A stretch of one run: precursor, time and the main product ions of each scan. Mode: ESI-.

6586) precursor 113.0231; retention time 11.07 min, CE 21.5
#m/z	INTENSITY
68.9942	999

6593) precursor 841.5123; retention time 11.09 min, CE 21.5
#m/z	INTENSITY
68.9508	276
68.9550	93
75.0011	11
111.9080	13
147.8904	11
279.0550	13
279.2325	37
280.2368	34
293.2132	25
294.2164	13
325.3270	12
421.8284	15
781.5258	77
841.5144	999

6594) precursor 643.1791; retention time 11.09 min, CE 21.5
#m/z	INTENSITY
58.0775	50
100.9320	228
115.9194	484
158.9747	999
205.8697	53
224.8854	54
443.1535	55
472.9711	54

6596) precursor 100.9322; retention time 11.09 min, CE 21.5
#m/z	INTENSITY
99.9244	295
100.9010	6
100.9247	273
100.9322	999
100.9665	6

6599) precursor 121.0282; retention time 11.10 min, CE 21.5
#m/z	INTENSITY
70.6357	62
70.6400	99
78.5602	20
94.0282	54
94.7240	21
113.2916	22
121.0282	999

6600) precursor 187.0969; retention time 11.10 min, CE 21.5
#m/z	INTENSITY
61.0554	15
64.0548	16
83.1136	15
97.9296	21
98.9376	18
99.9243	21
113.9248	40
115.9190	20
116.9272	20
125.0959	484
142.8974	94
143.8977	129
158.8919	171
159.8931	177
169.0856	20
187.0969	999

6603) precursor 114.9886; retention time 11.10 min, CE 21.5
#m/z	INTENSITY
68.9942	155
69.0818	39
69.0858	289
97.9299	127
99.9243	999

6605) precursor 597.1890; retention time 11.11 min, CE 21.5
#m/z	INTENSITY
100.9321	152
112.9842	199
115.9193	377
158.9744	999
164.9165	52
245.2720	59
365.2641	70
589.8843	58

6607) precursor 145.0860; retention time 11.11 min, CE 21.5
#m/z	INTENSITY
99.9246	61
100.9322	664
101.0594	36
101.9322	72
115.9194	999
116.9195	112
116.9273	38

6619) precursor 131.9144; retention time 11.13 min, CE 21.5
#m/z	INTENSITY
99.9243	62
100.9322	75
115.9194	999

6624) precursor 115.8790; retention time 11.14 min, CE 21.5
#m/z	INTENSITY
99.9244	999
115.8806	61

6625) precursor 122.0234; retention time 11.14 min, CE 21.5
#m/z	INTENSITY
61.7064	60
70.2987	69
71.0283	376
78.3385	65
78.7396	53
94.0285	259
122.0235	999

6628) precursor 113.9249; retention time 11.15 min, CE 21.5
#m/z	INTENSITY
59.0486	16
68.9943	418
69.9976	358
97.9300	117
113.9249	999

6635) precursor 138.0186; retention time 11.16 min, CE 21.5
#m/z	INTENSITY
78.9527	35
108.0203	106
136.1286	36
138.0185	999

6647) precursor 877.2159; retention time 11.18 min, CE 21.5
#m/z	INTENSITY
70.8862	60
74.9894	40
91.0206	995
92.9999	40
149.0087	54
165.0399	956
223.0280	999
239.0595	847
297.0472	172
313.0791	108

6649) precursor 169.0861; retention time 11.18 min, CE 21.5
#m/z	INTENSITY
71.0487	50
97.0646	42
123.0803	49
125.0594	108
125.0959	999
169.0863	324

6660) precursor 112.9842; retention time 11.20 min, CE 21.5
#m/z	INTENSITY
68.9943	999
112.9843	106

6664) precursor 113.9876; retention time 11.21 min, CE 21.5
#m/z	INTENSITY
57.0333	36
68.9942	999
69.9976	886
71.0770	53
71.0811	95
97.9298	140
113.9875	201

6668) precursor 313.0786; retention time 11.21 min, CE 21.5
#m/z	INTENSITY
70.9247	179
75.0073	437
91.0206	999
255.2325	54
297.0468	60

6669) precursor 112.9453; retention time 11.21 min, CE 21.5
#m/z	INTENSITY
68.9943	999

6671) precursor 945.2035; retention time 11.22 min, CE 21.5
#m/z	INTENSITY
68.9943	180
71.0421	107
112.9843	999
861.7715	32

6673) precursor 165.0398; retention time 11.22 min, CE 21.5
#m/z	INTENSITY
50.9871	79
121.0284	315
149.0084	999
165.0400	782

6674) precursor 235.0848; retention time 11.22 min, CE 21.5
#m/z	INTENSITY
89.9244	217
90.9322	770
99.8641	203
102.9320	353
106.9269	305
128.9849	328
145.0151	999
146.9585	630
173.0106	418

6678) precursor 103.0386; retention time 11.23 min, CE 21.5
#m/z	INTENSITY
57.0331	999
59.0486	256
100.9241	191
103.0385	398

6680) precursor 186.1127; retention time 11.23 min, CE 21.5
#m/z	INTENSITY
125.0959	657
142.0939	41
142.8974	186
158.8916	189
186.1127	999

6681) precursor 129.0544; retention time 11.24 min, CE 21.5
#m/z	INTENSITY
84.9836	999
85.0280	862
99.9245	263
129.0544	546

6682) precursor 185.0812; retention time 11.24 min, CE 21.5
#m/z	INTENSITY
86.9504	105
92.9235	93
123.0799	108
125.0962	236
140.8988	765
141.0909	876
156.8939	999
185.0808	626

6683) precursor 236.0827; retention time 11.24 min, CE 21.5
#m/z	INTENSITY
91.9299	316
103.9184	164
109.8850	127
145.9292	172
174.0085	345
176.0243	918
178.0399	999
190.9252	135
217.0565	136
236.0827	374

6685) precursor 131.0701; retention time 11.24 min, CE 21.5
#m/z	INTENSITY
68.9458	999
85.0643	68
87.0437	170
99.9244	90
113.9250	173
131.0700	135

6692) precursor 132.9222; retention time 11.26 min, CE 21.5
#m/z	INTENSITY
100.9322	60
115.9194	999
116.9195	43
132.9222	200

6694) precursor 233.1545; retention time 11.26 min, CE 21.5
#m/z	INTENSITY
78.9267	9
83.0487	13
159.0658	11
233.1541	999

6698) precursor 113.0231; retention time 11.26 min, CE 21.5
#m/z	INTENSITY
68.9943	999

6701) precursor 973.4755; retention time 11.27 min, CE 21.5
#m/z	INTENSITY
90.9320	113
91.9300	146
102.9324	52
103.9300	35
105.9461	39
146.9223	364
147.9198	223
148.9383	37
149.9358	999
192.9283	223
193.9261	735
424.3139	31
466.9323	33

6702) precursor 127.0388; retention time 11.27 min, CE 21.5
#m/z	INTENSITY
83.0487	999
95.9580	323
127.0387	737

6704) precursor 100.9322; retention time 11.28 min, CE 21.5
#m/z	INTENSITY
69.0290	8
75.0116	10
80.0921	9
100.9322	999

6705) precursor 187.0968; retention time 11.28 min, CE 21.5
#m/z	INTENSITY
99.9240	18
125.0959	448
142.8971	90
143.8980	109
158.8922	145
159.8929	162
187.0969	999

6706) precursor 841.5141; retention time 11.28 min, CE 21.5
#m/z	INTENSITY
61.8928	8
61.9870	15
91.9784	7
177.0773	7
319.0088	8
371.6831	8
578.2322	9
673.4448	10
841.5143	999

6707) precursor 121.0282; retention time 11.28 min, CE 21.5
#m/z	INTENSITY
73.1090	28
94.0285	41
97.2635	56
97.2692	64
109.9262	25
121.0282	999

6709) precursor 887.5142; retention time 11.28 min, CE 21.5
#m/z	INTENSITY
68.9943	133
70.0620	102
112.9843	999

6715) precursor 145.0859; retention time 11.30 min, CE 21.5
#m/z	INTENSITY
83.0488	94
99.0802	41
99.9243	35
100.9322	366
101.0593	78
101.9323	49
115.9194	999
116.9194	97
116.9274	36
145.0859	58

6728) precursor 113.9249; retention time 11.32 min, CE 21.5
#m/z	INTENSITY
68.9942	885
69.9976	900
81.9715	36
97.9299	150
113.9249	999

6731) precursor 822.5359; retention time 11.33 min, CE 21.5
#m/z	INTENSITY
80.8977	62
112.0492	59
176.8419	68
253.0922	67
272.0984	62
277.2173	809
278.2209	999
279.2244	601
280.2273	104
306.8813	67
307.9450	63
576.6848	75
742.6269	66
814.4741	71

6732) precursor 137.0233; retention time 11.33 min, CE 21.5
#m/z	INTENSITY
53.0247	181
93.0331	999
118.0111	183
132.9473	171
137.0238	922

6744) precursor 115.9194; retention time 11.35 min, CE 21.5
#m/z	INTENSITY
99.9243	114
115.9194	999

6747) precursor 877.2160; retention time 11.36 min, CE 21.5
#m/z	INTENSITY
70.8855	62
74.9893	37
91.0206	999
92.9999	39
96.9586	37
149.0083	61
165.0399	927
223.0280	961
239.0595	834
297.0473	184
313.0788	112

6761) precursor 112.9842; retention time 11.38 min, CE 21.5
#m/z	INTENSITY
68.9943	999
112.9842	101

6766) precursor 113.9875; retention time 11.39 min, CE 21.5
#m/z	INTENSITY
68.9943	999
69.9976	856
97.9299	200
113.9876	177

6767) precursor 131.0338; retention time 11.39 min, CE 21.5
#m/z	INTENSITY
85.0643	349
87.0435	999
99.9243	306
113.9249	989
131.0333	360

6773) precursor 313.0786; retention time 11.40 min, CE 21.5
#m/z	INTENSITY
70.9404	77
70.9444	114
75.0073	537
91.0207	999
110.0447	41
157.8266	52
255.2329	92
258.0065	42
297.0485	55

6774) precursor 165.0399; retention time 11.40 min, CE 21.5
#m/z	INTENSITY
74.9891	81
121.0282	338
121.0649	110
149.0085	999
165.0403	720

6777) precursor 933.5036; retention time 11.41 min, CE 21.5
#m/z	INTENSITY
68.9565	561
100.9323	207
115.9194	584
116.9275	42
158.9745	999

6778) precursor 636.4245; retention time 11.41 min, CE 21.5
#m/z	INTENSITY
90.9316	36
268.0583	81
323.9500	40
367.3584	424
458.2369	41
459.2304	46
489.1709	41
585.3697	43
636.4248	999

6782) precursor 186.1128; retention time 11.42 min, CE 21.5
#m/z	INTENSITY
52.9489	32
56.9408	32
110.8981	32
125.0958	729
142.0941	52
142.8969	104
158.8920	200
186.1125	999

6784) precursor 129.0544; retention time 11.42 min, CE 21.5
#m/z	INTENSITY
85.0280	999
99.9244	649
129.0541	648

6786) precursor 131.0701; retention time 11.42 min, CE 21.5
#m/z	INTENSITY
56.0659	153
85.0645	531
87.0434	983
99.9243	481
113.9248	999
127.8957	170
131.0696	910

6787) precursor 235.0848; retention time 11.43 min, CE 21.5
#m/z	INTENSITY
90.9319	406
103.9185	253
128.9488	165
145.0156	999
146.9585	420
173.0107	199
174.8640	197
178.0402	218

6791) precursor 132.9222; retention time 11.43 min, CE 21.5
#m/z	INTENSITY
100.9322	62
115.9194	999
116.9196	52
132.9221	185

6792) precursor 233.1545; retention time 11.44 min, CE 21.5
#m/z	INTENSITY
53.0068	10
83.0488	13
91.1110	9
105.9064	9
188.9417	16
233.1541	999

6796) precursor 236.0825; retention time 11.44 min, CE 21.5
#m/z	INTENSITY
91.9298	169
103.9187	163
113.9222	98
135.9924	145
174.0088	316
176.0245	662
178.0400	999
190.9284	115
196.9516	101
236.0831	236

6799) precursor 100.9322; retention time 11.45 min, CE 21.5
#m/z	INTENSITY
70.6358	43
70.6400	12
97.2645	10
100.9322	999

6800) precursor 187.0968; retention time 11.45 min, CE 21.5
#m/z	INTENSITY
99.9240	16
115.9192	19
125.0592	18
125.0959	477
126.0991	22
142.8971	72
143.8978	72
158.8920	114
159.8928	124
169.0860	25
180.0239	17
187.0968	999

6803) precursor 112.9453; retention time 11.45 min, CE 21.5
#m/z	INTENSITY
68.9943	999

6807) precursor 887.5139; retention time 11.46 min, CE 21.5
#m/z	INTENSITY
68.9942	151
112.9842	999

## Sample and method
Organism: Solanum lycopersicum
Acquired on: Thermo Q Exactive Plus Orbitrap
Study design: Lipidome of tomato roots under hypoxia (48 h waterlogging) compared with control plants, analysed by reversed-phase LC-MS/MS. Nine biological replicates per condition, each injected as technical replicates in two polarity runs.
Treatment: control (no waterlogging)
Method: C30 reversed phase, negative mode
Strain: Moneymaker
Material: roots
Extract: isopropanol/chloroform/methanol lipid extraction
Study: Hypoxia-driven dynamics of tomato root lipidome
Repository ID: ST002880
